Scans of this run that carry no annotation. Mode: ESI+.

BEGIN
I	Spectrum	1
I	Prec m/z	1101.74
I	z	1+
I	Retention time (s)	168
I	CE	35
665.34[100.0]
1043.41[37.2]
1083.58[25.8]
647.28[19.8]
485.31[13.0]
892.39[13.0]
607.32[9.5]
486.26[8.7]
666.30[6.2]
891.58[5.8]
632.26[5.3]
745.33[4.9]
339.31[4.7]
1084.67[4.5]
859.33[4.2]
834.49[3.6]
514.38[3.3]
504.38[3.3]
END

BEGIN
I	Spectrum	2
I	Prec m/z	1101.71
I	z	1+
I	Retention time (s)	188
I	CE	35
665.27[100.0]
1043.38[37.0]
666.26[26.4]
647.26[25.3]
1083.53[24.7]
892.29[16.3]
1084.64[13.4]
485.26[12.2]
486.17[12.2]
607.30[9.0]
1044.35[7.7]
648.38[6.8]
632.26[6.2]
339.21[5.7]
834.35[5.3]
745.26[4.7]
891.48[4.5]
859.30[4.5]
536.25[3.9]
504.33[3.3]
746.18[3.3]
END

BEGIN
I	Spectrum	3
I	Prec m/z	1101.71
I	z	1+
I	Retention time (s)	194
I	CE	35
665.27[100.0]
1043.39[36.5]
1083.60[26.8]
666.29[21.3]
647.26[17.6]
892.48[14.2]
1084.61[13.9]
485.23[13.3]
607.24[11.2]
1044.52[8.3]
648.25[8.3]
486.31[8.0]
536.32[4.7]
504.43[4.5]
339.17[4.1]
632.32[3.9]
598.38[3.6]
970.31[3.5]
391.28[3.5]
637.33[3.3]
END

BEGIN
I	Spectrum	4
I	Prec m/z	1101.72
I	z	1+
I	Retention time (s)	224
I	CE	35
665.25[100.0]
1043.37[41.4]
1083.54[25.6]
647.31[21.4]
892.29[13.7]
485.28[13.3]
607.30[8.9]
486.25[7.7]
891.28[5.1]
339.19[4.7]
666.22[4.6]
834.36[4.4]
632.35[4.3]
745.32[4.1]
1084.63[3.8]
504.27[3.5]
859.52[3.5]
END

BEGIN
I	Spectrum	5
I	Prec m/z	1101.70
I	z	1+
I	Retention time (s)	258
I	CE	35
665.27[100.0]
1043.42[37.5]
1083.58[25.7]
647.33[20.4]
485.27[12.2]
892.42[11.2]
607.31[8.6]
486.27[7.7]
891.64[6.6]
834.38[4.4]
1084.66[4.2]
666.22[4.2]
859.31[4.2]
339.24[4.2]
632.33[3.8]
745.40[3.5]
504.27[3.4]
536.34[3.0]
END

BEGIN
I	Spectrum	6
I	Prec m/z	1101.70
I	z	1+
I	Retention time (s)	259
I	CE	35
665.32[100.0]
1043.40[37.4]
1083.51[24.3]
647.33[20.1]
892.36[13.8]
485.35[12.6]
607.36[9.3]
486.28[8.3]
891.41[4.8]
1084.53[4.6]
632.37[4.4]
339.33[4.4]
504.27[4.3]
834.42[3.7]
745.31[3.7]
859.37[3.6]
666.31[3.5]
END

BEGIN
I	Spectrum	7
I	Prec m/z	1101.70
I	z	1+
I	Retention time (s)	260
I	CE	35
665.31[100.0]
1043.32[43.8]
666.28[43.5]
1083.45[27.7]
647.34[21.6]
485.20[17.0]
486.41[15.4]
648.39[12.7]
607.30[11.5]
892.34[10.9]
1084.33[9.6]
834.24[8.5]
1044.37[6.7]
745.25[4.9]
891.28[4.8]
632.15[4.5]
859.31[4.3]
1084.99[3.9]
487.37[3.6]
988.29[3.3]
860.61[3.3]
504.04[3.1]
END

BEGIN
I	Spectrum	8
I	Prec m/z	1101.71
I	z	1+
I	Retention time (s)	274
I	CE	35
665.26[100.0]
1043.39[36.9]
1083.55[24.4]
647.23[23.3]
666.39[21.8]
892.39[14.6]
485.25[13.6]
1084.65[10.1]
486.21[9.0]
607.27[8.4]
1044.53[6.2]
648.35[5.8]
834.25[5.2]
891.31[4.9]
859.26[4.6]
632.32[4.4]
339.23[4.3]
514.26[3.7]
745.35[3.5]
504.23[3.4]
END

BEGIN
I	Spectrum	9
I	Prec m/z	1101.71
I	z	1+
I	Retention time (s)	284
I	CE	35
665.32[100.0]
1043.31[29.0]
1083.65[17.5]
1084.57[13.9]
647.25[13.7]
1044.49[11.0]
485.35[10.9]
486.27[10.6]
892.37[10.0]
607.15[8.1]
666.25[7.7]
339.24[7.5]
648.33[5.2]
891.51[5.1]
834.40[5.0]
504.27[4.6]
508.02[3.6]
874.71[3.5]
END

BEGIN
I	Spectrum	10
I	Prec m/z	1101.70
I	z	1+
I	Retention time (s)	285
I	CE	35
665.22[100.0]
1043.40[38.5]
1083.54[26.4]
647.29[20.3]
485.29[15.1]
666.33[14.8]
892.39[10.7]
607.40[9.1]
1084.67[9.0]
486.22[8.2]
891.64[8.0]
648.27[5.8]
339.21[4.8]
859.41[4.7]
632.31[4.4]
504.17[4.4]
834.39[4.1]
391.21[3.6]
514.25[3.3]
745.30[3.1]
END

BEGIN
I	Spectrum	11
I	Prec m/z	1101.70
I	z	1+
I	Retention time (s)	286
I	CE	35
665.25[100.0]
1043.41[36.1]
1083.63[21.1]
647.28[20.5]
666.26[18.4]
892.39[13.5]
485.25[12.1]
1084.74[11.2]
607.26[10.7]
486.25[10.1]
1044.55[6.4]
339.16[5.7]
504.27[5.2]
891.28[5.2]
648.26[5.1]
632.34[5.0]
834.48[3.6]
859.50[3.4]
536.35[3.4]
END

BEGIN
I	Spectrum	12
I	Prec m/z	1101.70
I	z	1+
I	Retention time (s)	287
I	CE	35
665.21[100.0]
1043.38[34.8]
647.35[25.3]
666.25[23.8]
1083.51[22.7]
892.32[14.1]
485.29[12.5]
1084.61[9.9]
607.29[9.8]
486.24[8.6]
648.40[6.1]
834.34[6.0]
891.44[4.8]
339.08[4.4]
1044.42[4.0]
632.40[4.0]
504.21[3.9]
745.27[3.7]
391.17[3.1]
514.19[3.0]
END

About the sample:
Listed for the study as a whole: Arabidopsis thaliana, blank sample
Instrument: LTQ-FT (Thermo Fisher Scientific)
Sample: ecotype: Col-0; organism: Arabidopsis thaliana; tissue: leaf; genotype: wild-type
Dataset: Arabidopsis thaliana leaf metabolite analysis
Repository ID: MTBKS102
